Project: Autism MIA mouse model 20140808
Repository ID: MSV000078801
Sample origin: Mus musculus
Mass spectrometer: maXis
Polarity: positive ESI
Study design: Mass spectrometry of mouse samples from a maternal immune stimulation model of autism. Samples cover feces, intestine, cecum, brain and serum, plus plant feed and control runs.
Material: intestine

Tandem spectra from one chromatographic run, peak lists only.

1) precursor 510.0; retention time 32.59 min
strong (>30%): 56.9 104.1 122.7 184.1 211.0 360.7 459.3 466.1 475.0 496.3 507.3 508.3
medium (5-30%): 431.7 496.3

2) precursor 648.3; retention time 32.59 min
strong (>30%): 149.1 171.1 290.0 316.1 478.2 487.5 518.4 532.8 569.2 574.9 603.3 624.1 632.5 646.3

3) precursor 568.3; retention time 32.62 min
strong (>30%): 91.1 121.1 147.0 184.1 198.1 298.5 364.6 390.9 483.3 496.2 548.7 568.3
medium (5-30%): 258.1 363.3

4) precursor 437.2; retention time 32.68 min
strong (>30%): 93.1 104.1 173.0 184.9 249.1 276.6 279.1 340.7 347.0 394.9 399.8 432.1 434.8 437.2

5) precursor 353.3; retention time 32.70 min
strong (>30%): 106.4 138.9 148.5 235.6 240.1 276.7 291.1 306.9 319.6 331.3 332.1 337.1 349.7 351.2

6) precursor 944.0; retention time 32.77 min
strong (>30%): 355.2 609.9 624.8 678.3 830.6 869.7 889.7 891.4 906.7 940.6 944.0
medium (5-30%): 476.2 765.4 926.6

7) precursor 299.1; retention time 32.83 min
strong (>30%): 100.0 157.5 184.9 185.0 230.1 230.1 239.1 239.7 248.1 248.7 255.2 275.2 289.0 297.2

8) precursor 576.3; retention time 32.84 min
strong (>30%): 146.0 164.0 268.2 351.9 441.3 445.6 462.8 482.0 530.3 532.1 543.7 549.0 550.1 576.3

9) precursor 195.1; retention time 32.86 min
strong (>30%): 95.1 96.1 116.9 121.0 140.1 149.1 166.5 167.1 171.0 175.0 177.0 180.1 185.6 195.1

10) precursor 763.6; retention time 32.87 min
strong (>30%): 184.1 551.8 675.5 763.6
medium (5-30%): 46.4 133.1 191.1 230.9 367.3 627.6 676.6 699.8 742.7 760.5

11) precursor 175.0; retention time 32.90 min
strong (>30%): 80.9 101.0 104.0 109.5 123.5 125.0 129.0 132.1 136.9 141.5 147.5 158.1 161.0 166.0

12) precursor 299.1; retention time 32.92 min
strong (>30%): 49.8 133.1 133.1 199.6 216.9 221.1 230.1 230.6 239.1 240.2 240.2 248.2 267.7 278.1

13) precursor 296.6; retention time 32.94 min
strong (>30%): 78.5 212.1 230.6 239.1 239.6 240.1 243.1 248.2 264.1 269.6 271.6 278.6 287.1 287.6

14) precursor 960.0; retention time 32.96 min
strong (>30%): 960.0
medium (5-30%): 301.2 411.3 472.9 476.3 487.3 543.3 549.3 765.7 766.4 772.4 885.2 891.7 896.8

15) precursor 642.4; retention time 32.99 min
strong (>30%): 122.1 152.1 198.1 264.3 339.3 345.1 477.3 544.2 558.3 595.3 627.0 639.4 640.2 642.4

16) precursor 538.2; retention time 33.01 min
strong (>30%): 193.0 354.9 376.2 444.5 449.2 450.2 483.2 492.2 492.3 507.5 510.3
medium (5-30%): 97.7 419.2 536.3

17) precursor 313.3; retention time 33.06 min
strong (>30%): 50.7 85.8 102.9 154.9 175.0 239.0 244.0 247.1 255.6 267.6 267.6 292.4 310.9 313.3

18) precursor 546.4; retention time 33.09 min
strong (>30%): 58.5 71.4 107.1 184.1 197.9 204.5 213.9 264.4 484.8 492.2 496.8 513.3 544.7 546.4

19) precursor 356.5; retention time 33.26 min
strong (>30%): 53.6 104.1 172.4 234.5 267.7 271.5 276.6 276.7 283.1 306.6 331.3 349.8 356.5 356.9

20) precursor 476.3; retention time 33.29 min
strong (>30%): 313.3 415.2 433.2 476.3
medium (5-30%): 122.7 123.1 131.1 166.5 181.1 183.1 339.3 434.2 435.2 476.3

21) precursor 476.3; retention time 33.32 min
strong (>30%): 339.3 415.2 433.2 434.2 476.3
medium (5-30%): 167.1 219.9 286.1 305.7 308.3 313.3 407.7 457.4 458.2

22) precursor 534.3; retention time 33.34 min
strong (>30%): 104.1 216.9 338.0 352.1 475.2 482.7 483.2 496.4 502.0 531.8 534.3 534.3 534.4
medium (5-30%): 343.2

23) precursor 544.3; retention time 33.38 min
strong (>30%): 147.0 184.1 203.0 235.5 368.5 471.4 471.8 485.3 498.5 498.9 499.0 499.0 544.3
medium (5-30%): 99.0

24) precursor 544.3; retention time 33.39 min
strong (>30%): 104.1 147.0 157.5 184.1 265.9 284.1 339.3 339.3 415.8 492.8 499.0 541.8 544.2 544.3

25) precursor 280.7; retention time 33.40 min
strong (>30%): 113.0 120.5 129.5 136.9 147.5 157.5 158.6 176.8 177.1 184.1 194.0 213.0 256.2 259.6

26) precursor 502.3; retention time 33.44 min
strong (>30%): 239.2 337.1 363.3 423.3 431.3 499.4 499.8 502.3
medium (5-30%): 62.5 104.1 127.7 184.1 432.2 438.8

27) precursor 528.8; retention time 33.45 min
strong (>30%): 98.7 185.1 300.3 318.6 357.4 382.8 385.3 387.3 409.3 469.2 518.3 522.3 526.3 528.8

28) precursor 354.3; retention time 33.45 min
strong (>30%): 113.1 114.8 140.1 184.1 198.8 268.2 276.7 279.6 309.6 313.3 319.1 331.7 331.9 354.3

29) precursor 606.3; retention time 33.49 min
strong (>30%): 177.1 222.0 298.2 492.5 510.3 517.7 538.6 565.0 596.8 604.4 606.3
medium (5-30%): 321.2 459.3 603.4

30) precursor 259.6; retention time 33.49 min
strong (>30%): 49.2 72.5 101.1 113.0 118.8 136.9 154.9 157.1 193.0 215.0 227.1 229.9 247.1 259.6
